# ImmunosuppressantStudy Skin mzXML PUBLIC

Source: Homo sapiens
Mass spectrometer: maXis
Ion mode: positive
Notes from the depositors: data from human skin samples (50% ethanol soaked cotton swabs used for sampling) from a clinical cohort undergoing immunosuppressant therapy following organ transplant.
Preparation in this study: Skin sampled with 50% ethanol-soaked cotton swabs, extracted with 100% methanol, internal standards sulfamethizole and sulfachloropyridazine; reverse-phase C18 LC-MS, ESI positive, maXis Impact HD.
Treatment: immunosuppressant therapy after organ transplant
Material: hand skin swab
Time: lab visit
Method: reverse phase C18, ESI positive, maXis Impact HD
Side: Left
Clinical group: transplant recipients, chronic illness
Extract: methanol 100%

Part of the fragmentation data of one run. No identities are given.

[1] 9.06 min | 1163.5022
strong (>30%): 133.0861 207.1039 147.0469 251.1301 163.0797 89.0611 177.1129 165.0581 299.0629
medium (5-30%): 145.0695

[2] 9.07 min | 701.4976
strong (>30%): 701.4983 417.2260 699.4814
medium (5-30%): 699.5228 643.4276 419.2350 644.4363 698.9470 418.2287 447.2688

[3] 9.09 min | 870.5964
strong (>30%): 87.0453 203.1279 867.6823 867.6033 133.0861 175.1334 233.1736 177.1104 868.6573 283.2610

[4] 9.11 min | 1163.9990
strong (>30%): 133.0857 177.1129 147.0468 207.1053 163.0780 189.0941 251.1308 119.0534 239.0930 159.1017

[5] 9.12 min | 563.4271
strong (>30%): 563.4271
medium (5-30%): 561.4518 310.3132 561.3214 561.3954 560.4861 167.0631 226.9568 201.1823 123.0402

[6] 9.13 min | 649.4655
strong (>30%): 649.4655 647.4830 646.4703
medium (5-30%): 211.0947 393.2264 439.3818 284.2631 363.2179 283.2638 335.1798

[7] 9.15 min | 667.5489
strong (>30%): 667.5475
medium (5-30%): 665.4991 385.2378 283.2625 413.2665 309.2772 385.1997 284.2673
weak (<5%): 109.1036 401.2319

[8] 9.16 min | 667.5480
strong (>30%): 667.5496
medium (5-30%): 385.2357 283.2622 309.2791
weak (<5%): 284.2675 386.2408 665.5231 413.2724 664.4885 401.2354

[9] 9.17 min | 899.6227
strong (>30%): 87.0455 177.1126 899.6266 203.1313 897.6541 133.0875 229.1431 261.1688 117.0907 89.0583

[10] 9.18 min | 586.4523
strong (>30%): 301.1780 305.1698
medium (5-30%): 302.1810 331.1842 329.2069 583.4501 263.1585 277.1404 586.4574 303.1876

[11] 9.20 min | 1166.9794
strong (>30%): 1166.9779 133.0862 207.1032 251.1292 163.0797 119.0526 147.0479
medium (5-30%): 1165.0004 189.0943 239.0950

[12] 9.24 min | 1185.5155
strong (>30%): 133.0860 207.1033 177.1137 163.0788 119.0525 251.1292 147.0476 89.0619
medium (5-30%): 159.1020 189.0947

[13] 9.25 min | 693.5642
strong (>30%): 693.5645
medium (5-30%): 310.2827 691.4575 309.2791 283.2652 311.2950
weak (<5%): 691.5133 690.5383 233.0736 87.0445

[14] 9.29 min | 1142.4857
strong (>30%): 207.1040 163.0790 133.0852 177.1131 251.1314 147.0478 119.0524 233.1215 189.0936 239.0957

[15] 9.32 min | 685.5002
strong (>30%): 401.2302 685.5012 402.2319
medium (5-30%): 682.5652 309.2777 683.5652 281.2477 403.2435 683.4949 385.2432

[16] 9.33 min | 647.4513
strong (>30%): 647.4512 645.4745 363.2148 389.2543
medium (5-30%): 361.1961 97.0662 361.2333 313.1972 583.9081 331.2162

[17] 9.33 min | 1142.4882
strong (>30%): 133.0857 207.1048 147.0481 163.0786 251.1323 119.0517 189.0935 177.1129 1142.4977
medium (5-30%): 89.0600

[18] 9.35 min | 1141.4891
strong (>30%): 207.1059 133.0867 163.0792 147.0474 251.1299 119.0533 177.1120 189.0940 159.1028
medium (5-30%): 89.0612

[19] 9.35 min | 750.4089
strong (>30%): 709.3810 711.3797 710.3848
medium (5-30%): 712.3830 309.2792 283.2610 713.3819 747.5357 747.5708
weak (<5%): 693.3529

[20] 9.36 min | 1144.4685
strong (>30%): 1144.4653 133.0879 89.0609 207.1053
medium (5-30%): 189.0956 115.0747 147.0484 177.1141 163.0788 119.0527

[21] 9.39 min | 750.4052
strong (>30%): 709.3787 710.3800 711.3783 283.2632
medium (5-30%): 309.2785 227.2009 712.3803 269.2467 255.2272 747.5701

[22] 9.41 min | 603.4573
strong (>30%): 347.2174 603.4545
medium (5-30%): 348.2225 305.1735 601.4747 317.1718 349.2253 319.1886 548.4915 600.4390

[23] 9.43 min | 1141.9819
strong (>30%): 133.0857 207.1037 177.1122 163.0782 251.1298 119.0527 147.0471 189.0946
medium (5-30%): 159.1005 239.0950

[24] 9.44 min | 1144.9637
strong (>30%): 1144.9657 1143.4633 133.0860 207.1041 163.0783
medium (5-30%): 119.0525 177.1103 239.0951 147.0476 89.0602

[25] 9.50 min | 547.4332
strong (>30%): 263.1616
medium (5-30%): 264.1652 547.4331
weak (<5%): 217.1178

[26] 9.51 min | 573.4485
strong (>30%): 233.1150
medium (5-30%): 573.4500 263.1605 234.1176 291.1952 227.2018 251.1241
weak (<5%): 261.1499 264.1701 124.0893

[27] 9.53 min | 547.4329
strong (>30%): 263.1613
medium (5-30%): 547.4317 264.1650

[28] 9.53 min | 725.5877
strong (>30%): 725.5898
medium (5-30%): 469.2917 283.2648 723.5691 284.2646 417.2288
weak (<5%): 125.1035 269.2459 256.2266 101.0682

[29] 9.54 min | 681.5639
strong (>30%): 681.5634
medium (5-30%): 679.5443 678.5612 495.2695 399.2139 345.2079 243.2347 283.2645 679.4578 607.3880

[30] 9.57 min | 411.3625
strong (>30%): 411.3592
medium (5-30%): 157.1037 135.1163 145.1017 213.0488 98.0968 107.0489 277.1052 93.0683 149.1365

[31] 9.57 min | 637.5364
strong (>30%): 637.5380
medium (5-30%): 283.2645 195.1049 309.2804 635.4689 284.2694 635.5468 255.2313 381.2492 146.1073

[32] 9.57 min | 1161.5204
strong (>30%): 207.1045 133.0857 163.0794 147.0472 119.0532 177.1115 251.1302 189.0941 89.0618
medium (5-30%): 239.0962

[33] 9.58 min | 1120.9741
strong (>30%): 133.0863 251.1301 207.1045 119.0528 147.0468 89.0610 163.0795
medium (5-30%): 177.1121 189.0942 167.0544

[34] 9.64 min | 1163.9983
strong (>30%): 133.0861 207.1037 251.1306 147.0473 163.0789 119.0531 177.1121 189.0934
medium (5-30%): 89.0608 233.1204

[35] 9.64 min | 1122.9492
strong (>30%): 1122.9457 119.0520 1121.4479 133.0854
medium (5-30%): 207.1031 251.1295 189.0950 89.0611 1119.9681 163.0778

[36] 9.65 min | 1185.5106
strong (>30%): 133.0854 207.1038 147.0475 177.1124 251.1310 163.0774 119.0523 89.0613 299.0624
medium (5-30%): 355.0706

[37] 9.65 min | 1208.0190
strong (>30%): 133.0859 177.1127 119.0531 207.1046 147.0467 251.1298
medium (5-30%): 89.0607 163.0780 159.1005 233.1207

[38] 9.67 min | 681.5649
strong (>30%): 681.5655
medium (5-30%): 283.2643 269.2483 399.2193
weak (<5%): 207.1326 397.2675 284.2658 256.2380 257.2339 679.5510

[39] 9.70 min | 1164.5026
strong (>30%): 207.1045 133.0861 147.0466 251.1305 163.0795 177.1127 89.0601 119.0532 221.1397 189.0938

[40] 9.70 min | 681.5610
strong (>30%): 681.5624
medium (5-30%): 283.2620 255.2324 679.4614 207.1384 399.2155 185.1329
weak (<5%): 371.2159 305.2165 679.5501

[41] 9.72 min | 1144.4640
strong (>30%): 1144.4597 207.1047 133.0852
medium (5-30%): 163.0771 251.1309 119.0521 89.0597 147.0462 177.1113 1141.4845

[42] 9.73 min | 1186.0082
strong (>30%): 207.1033 133.0862 89.0597 163.0775 251.1303 119.0529 147.0488 159.1010
medium (5-30%): 177.1094 1186.0111

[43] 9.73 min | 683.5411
strong (>30%): 683.5376
medium (5-30%): 681.5576 431.2787 233.1716 385.2349 403.2439 151.1105 87.0452 681.5105
weak (<5%): 319.2323

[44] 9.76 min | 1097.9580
strong (>30%): 207.1044 119.0520 133.0859 163.0793 177.1123 147.0469 89.0597 189.0897 251.1309 191.0739

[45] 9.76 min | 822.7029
strong (>30%): 283.2627 255.2297 284.2652
medium (5-30%): 311.2920 269.2447 147.0140 177.1141 822.6995 819.6210 133.0855

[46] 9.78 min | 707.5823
strong (>30%): 707.5811
medium (5-30%): 309.2826 283.2613 705.8113 705.4799 281.2525 705.5547 297.1699 391.2465 343.2365

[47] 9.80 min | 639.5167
strong (>30%): 639.5186
medium (5-30%): 637.5374 255.2335 283.2634
weak (<5%): 309.2782 329.2043 637.4448 343.2271 485.3882 197.1245

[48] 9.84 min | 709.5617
strong (>30%): 707.5777 401.2292
medium (5-30%): 709.5692 706.4863 706.8133 279.1570 707.4906 151.1083 145.1006 362.2411

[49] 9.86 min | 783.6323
strong (>30%): 783.6302
medium (5-30%): 283.2620 269.2512 284.2657 781.6028 255.2332 485.2793 133.0865 327.1966
weak (<5%): 203.1269

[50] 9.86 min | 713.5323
strong (>30%): 401.2293 713.5339
medium (5-30%): 402.2329 431.2736 711.5172 403.2391 432.2739 283.2607 281.2447 589.4744

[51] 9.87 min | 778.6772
strong (>30%): 283.2618 284.2678
medium (5-30%): 311.2929 269.2458 255.2296 775.5940 117.0920 133.0872 312.2952 270.2530

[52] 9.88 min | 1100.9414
strong (>30%): 1100.9355 147.0474
medium (5-30%): 119.0531 133.0861 207.1045 89.0615 251.1319 1097.9697 163.0788 239.0975

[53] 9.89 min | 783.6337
strong (>30%): 783.6310
medium (5-30%): 781.6018 285.2786 469.2963 780.5954 447.2846
weak (<5%): 283.2626 581.4749 255.2331 386.2280

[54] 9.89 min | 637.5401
strong (>30%): 637.5344
medium (5-30%): 283.2640 309.2789 299.1728 635.5084 281.2446 317.8773 448.2939 197.1189 211.9927

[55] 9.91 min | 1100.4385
strong (>30%): 1100.4386 133.0864 207.1035
medium (5-30%): 89.0613 119.0528 189.0928 147.0468 163.0791 177.1136 159.1028
